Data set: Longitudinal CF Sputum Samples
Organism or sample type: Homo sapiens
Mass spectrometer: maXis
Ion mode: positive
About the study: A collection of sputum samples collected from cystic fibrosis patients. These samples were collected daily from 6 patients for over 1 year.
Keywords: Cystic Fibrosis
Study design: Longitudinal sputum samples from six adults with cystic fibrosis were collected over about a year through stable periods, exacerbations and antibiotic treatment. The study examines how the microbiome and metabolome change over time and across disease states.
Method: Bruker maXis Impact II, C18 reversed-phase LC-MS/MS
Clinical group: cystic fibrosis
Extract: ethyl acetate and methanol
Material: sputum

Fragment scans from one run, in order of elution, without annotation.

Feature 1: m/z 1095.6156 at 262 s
212.104 18
325.189 29
342.177 22
427.268 15
453.248 52
455.263 23
524.288 32
641.361 100
642.364 27
1095.610 54

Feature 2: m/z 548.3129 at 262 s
70.060 11
86.092 17
110.067 14
120.077 18
129.099 17
132.101 11
191.117 53
219.113 24
229.154 100
230.155 13

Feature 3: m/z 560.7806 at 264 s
86.091 31
132.098 15
136.072 25
213.087 25
223.107 100
224.109 16
251.103 45
287.136 23
380.146 28
398.168 30

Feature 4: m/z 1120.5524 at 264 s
251.103 16
380.147 33
398.167 35
497.238 25
628.331 100
629.336 30
741.416 12
890.388 15
989.459 13
1120.554 20

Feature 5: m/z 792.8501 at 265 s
70.059 14
86.092 14
229.154 100
230.157 13
245.077 19
340.150 11
342.092 9
360.103 17
455.179 17
699.251 13

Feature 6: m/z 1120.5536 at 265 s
251.102 13
380.146 38
398.169 47
497.232 32
610.313 10
628.330 100
629.333 33
890.400 12
989.434 12
1120.544 20

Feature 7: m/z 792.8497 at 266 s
70.060 12
86.092 18
216.101 11
229.154 100
245.076 13
340.150 14
360.102 22
455.176 27
460.172 11
699.244 16

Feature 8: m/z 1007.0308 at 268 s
70.060 13
226.119 17
263.140 33
323.170 22
585.304 63
586.311 12
613.811 10
875.464 11
878.430 14
1007.027 100

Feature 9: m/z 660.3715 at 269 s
70.059 36
101.066 100
143.115 35
171.110 54
185.091 31
215.137 97
280.167 37
298.176 31
299.173 80
415.257 47

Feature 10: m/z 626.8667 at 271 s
70.060 35
86.092 14
120.075 12
136.072 10
155.078 9
215.138 100
216.142 23
229.117 11
243.137 12
338.200 10

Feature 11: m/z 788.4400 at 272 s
86.091 11
145.094 13
173.090 37
215.139 12
243.133 26
302.134 100
303.140 18
387.224 11
415.220 39
528.300 12

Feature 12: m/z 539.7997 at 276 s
70.059 26
72.076 34
86.092 54
129.099 39
184.107 24
212.101 100
297.157 78
298.159 31
325.149 29
325.186 40

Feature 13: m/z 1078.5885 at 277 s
212.101 33
297.191 21
325.152 43
325.188 42
438.235 45
453.246 62
524.283 34
641.362 100
642.363 45
762.418 38

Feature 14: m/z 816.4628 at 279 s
86.092 20
159.090 26
272.176 100
287.172 19
297.157 30
300.171 34
315.166 37
428.249 22
483.238 17
501.246 18

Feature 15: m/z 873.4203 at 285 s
86.091 28
231.061 23
273.071 29
388.099 100
473.191 39
501.184 82
502.187 24
572.222 85
573.223 22
643.256 25

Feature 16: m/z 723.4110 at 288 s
70.060 25
84.040 27
84.076 23
86.092 100
101.067 32
120.078 24
129.098 33
136.073 27
187.142 80
212.102 71

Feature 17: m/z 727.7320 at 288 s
86.091 42
101.066 18
120.077 33
136.074 13
187.143 100
212.101 20
215.136 27
230.077 26
375.172 12
377.149 18

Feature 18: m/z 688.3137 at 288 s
104.048 25
159.090 100
160.091 13
240.096 44
290.132 18
301.153 31
318.128 13
318.184 21
371.141 19
557.223 15

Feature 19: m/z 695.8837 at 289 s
129.098 60
183.075 40
240.097 100
244.129 18
258.108 89
329.185 19
357.176 61
359.158 34
393.250 26
428.215 43

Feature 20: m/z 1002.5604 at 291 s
159.090 85
272.175 25
297.155 32
373.188 100
374.189 25
428.253 27
486.271 38
669.337 39
687.346 30
782.425 38

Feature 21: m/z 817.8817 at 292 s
70.060 27
86.092 16
101.067 29
110.068 22
120.078 100
167.079 20
187.143 44
207.111 29
332.163 18
386.166 17

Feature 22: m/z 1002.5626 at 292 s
159.090 91
272.181 20
300.172 24
315.168 29
373.187 100
374.191 15
428.257 19
486.271 34
669.336 34
782.421 22

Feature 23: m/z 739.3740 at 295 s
70.060 32
118.083 12
136.073 100
137.075 12
181.060 12
217.081 41
226.117 26
245.078 19
281.149 41
313.151 15

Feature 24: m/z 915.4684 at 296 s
86.094 34
172.061 35
259.092 45
301.111 56
430.144 100
543.225 91
614.271 78
615.281 50
677.976 33
789.998 42

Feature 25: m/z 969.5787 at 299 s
388.100 56
389.103 13
473.187 29
501.184 65
502.186 16
547.290 29
572.224 100
573.224 28
643.258 56
644.257 15

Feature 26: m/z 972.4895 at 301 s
86.091 16
231.061 17
388.098 62
473.188 25
501.185 100
502.184 20
572.222 98
573.228 25
643.257 78
644.261 18

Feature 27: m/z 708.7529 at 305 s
84.076 17
86.092 100
129.099 62
186.120 39
201.120 18
228.135 25
229.119 16
285.156 12
341.216 12
342.203 21

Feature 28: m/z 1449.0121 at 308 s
438.233 12
535.285 33
536.289 14
614.330 12
615.348 8
632.339 20
633.344 11
729.392 100
730.396 41
876.455 10

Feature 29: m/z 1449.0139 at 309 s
438.234 18
535.285 36
614.331 20
615.333 9
632.338 23
633.342 10
729.392 100
730.398 45
731.400 13
876.468 15

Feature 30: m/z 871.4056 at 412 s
123.039 18
137.050 9
237.109 7
437.196 100
438.195 19
439.203 6
453.167 37
454.169 9
455.171 8
459.217 7

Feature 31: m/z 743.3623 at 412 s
123.039 5
135.077 6
193.083 7
197.079 6
281.140 4
329.153 11
337.163 4
437.194 100
438.195 37
439.197 5

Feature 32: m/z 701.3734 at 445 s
184.074 4
237.112 3
239.088 3
309.172 3
341.158 3
539.321 18
540.324 3
701.373 100

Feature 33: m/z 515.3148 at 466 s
86.090 5
104.102 49
146.978 20
176.992 3
181.085 4
212.044 3
313.275 29
459.250 100
460.251 15
478.328 5

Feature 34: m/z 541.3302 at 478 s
86.091 10
104.103 40
137.054 11
146.980 26
339.288 25
340.293 10
441.244 8
485.266 100
486.268 25
539.321 32

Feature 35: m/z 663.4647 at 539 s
123.042 7
123.075 11
137.056 6
237.107 9
251.121 5
329.159 7
349.207 6
363.185 6
365.197 6
663.468 100

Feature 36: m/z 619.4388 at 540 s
123.037 4
123.074 3
137.054 2
157.014 3
181.083 3
281.100 3
323.149 3
413.969 3
455.986 3
619.440 100

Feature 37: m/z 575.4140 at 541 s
99.036 3
123.040 6
279.121 5
575.413 100

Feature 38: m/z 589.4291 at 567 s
123.039 14
179.070 5
181.084 5
237.100 5
255.121 4
277.134 4
329.157 4
419.318 4
589.428 100

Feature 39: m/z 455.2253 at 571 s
97.060 46
109.097 51
121.060 69
123.035 72
123.074 90
137.056 49
181.083 100
195.093 52
209.078 52

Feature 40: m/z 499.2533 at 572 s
109.094 66
121.059 50
123.036 100
133.086 66
181.081 51
223.094 54
237.105 37
251.117 57
369.189 50

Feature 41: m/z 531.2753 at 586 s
83.045 7
95.044 4
119.082 100
120.087 11
123.040 9
133.062 19
135.076 4
155.104 5
181.086 4
263.127 6

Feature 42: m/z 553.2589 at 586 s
109.100 6
121.059 7
123.037 15
123.077 7
179.104 8
181.083 7
255.124 8
267.119 8
419.181 8
553.256 100

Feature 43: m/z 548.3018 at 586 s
111.043 8
119.082 100
120.086 12
133.057 7
135.078 9
157.102 8
263.127 20
277.105 6
279.118 9
545.381 7

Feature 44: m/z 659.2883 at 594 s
123.038 3
137.053 1
211.096 1
255.118 2
279.124 1
527.191 2
582.245 2
583.253 3
639.325 1
659.288 100

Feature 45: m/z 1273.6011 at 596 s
581.246 27
582.249 7
583.257 3
637.191 2
637.306 100
638.307 32
639.317 10
659.285 3

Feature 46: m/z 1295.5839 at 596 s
123.036 6
184.072 5
637.311 17
638.314 11
659.289 100
660.288 21
661.295 7

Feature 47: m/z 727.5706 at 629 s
123.039 18
146.977 12
184.072 100
209.075 10
337.279 9
363.294 11
544.503 20
545.519 11
666.490 10
668.499 17

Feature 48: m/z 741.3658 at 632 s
123.038 16
137.058 10
181.080 16
184.071 100
185.072 7
195.095 9
196.063 6
221.110 7
253.104 6
385.177 10

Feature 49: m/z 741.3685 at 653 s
123.038 14
184.072 100
193.082 5
197.076 6
209.080 11
237.104 9
255.119 7
267.119 7
311.152 5
381.193 9

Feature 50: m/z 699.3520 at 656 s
109.098 10
123.038 18
184.071 100
193.082 10
223.093 9
237.111 9
279.270 13
337.275 24
339.293 43
364.263 14

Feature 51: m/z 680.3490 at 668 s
223.051 11
279.115 11
335.178 8
453.124 9
509.186 26
510.190 7
565.249 8
621.312 7
643.293 100
644.295 19

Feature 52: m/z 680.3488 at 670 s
223.052 10
271.205 6
279.113 11
335.178 8
453.124 8
509.187 21
510.188 6
565.250 6
643.294 100
644.296 22

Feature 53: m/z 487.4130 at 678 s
109.097 4
123.038 13
137.054 7
181.080 10
193.085 4
209.075 9
237.110 4
253.141 4
485.394 13
487.415 100

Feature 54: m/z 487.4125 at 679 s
95.081 4
107.085 4
113.059 3
123.037 11
165.086 4
183.060 4
313.167 3
485.322 3
485.396 16
487.412 100

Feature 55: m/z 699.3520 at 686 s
123.039 26
137.055 10
181.083 9
184.071 100
197.077 11
209.076 10
223.095 10
255.119 12
339.290 52
340.296 11

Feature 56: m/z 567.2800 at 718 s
123.038 26
181.082 14
281.296 21
282.280 83
283.284 14
299.305 17
309.328 15
310.312 100
311.315 18
327.336 16

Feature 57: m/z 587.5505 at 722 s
121.059 10
123.039 31
181.081 16
197.078 16
209.079 17
255.121 10
267.121 12
329.155 13
585.476 20
587.551 100

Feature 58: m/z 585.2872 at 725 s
121.060 37
123.038 100
137.054 40
181.083 70
209.079 45
255.119 36
267.121 38
279.122 36
313.161 38
329.161 48

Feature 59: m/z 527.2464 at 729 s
121.059 32
123.038 100
181.084 49
193.078 30
195.096 48
197.077 40
209.076 35
223.093 53
253.139 30
267.121 28

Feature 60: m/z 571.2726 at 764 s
121.058 36
123.038 100
137.053 61
181.081 44
197.077 40
209.078 33
237.109 44
313.162 33
329.158 33
569.496 65

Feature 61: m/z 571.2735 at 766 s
123.039 100
137.054 65
181.083 51
183.061 31
209.076 35
253.105 32
311.146 32
325.161 35
329.156 52
569.490 41

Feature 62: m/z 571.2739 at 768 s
123.037 100
137.055 82
179.066 35
181.080 52
193.084 51
195.097 48
197.076 36
253.100 40
253.141 41
325.159 54

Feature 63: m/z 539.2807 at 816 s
123.038 18
137.054 7
181.082 8
195.097 5
279.121 5
281.297 11
282.279 100
283.284 21
293.135 5
299.306 12

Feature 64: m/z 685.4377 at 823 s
123.039 4
137.054 3
181.082 2
193.081 1
195.098 2
209.078 1
211.095 1
255.120 2
683.593 2
685.437 100
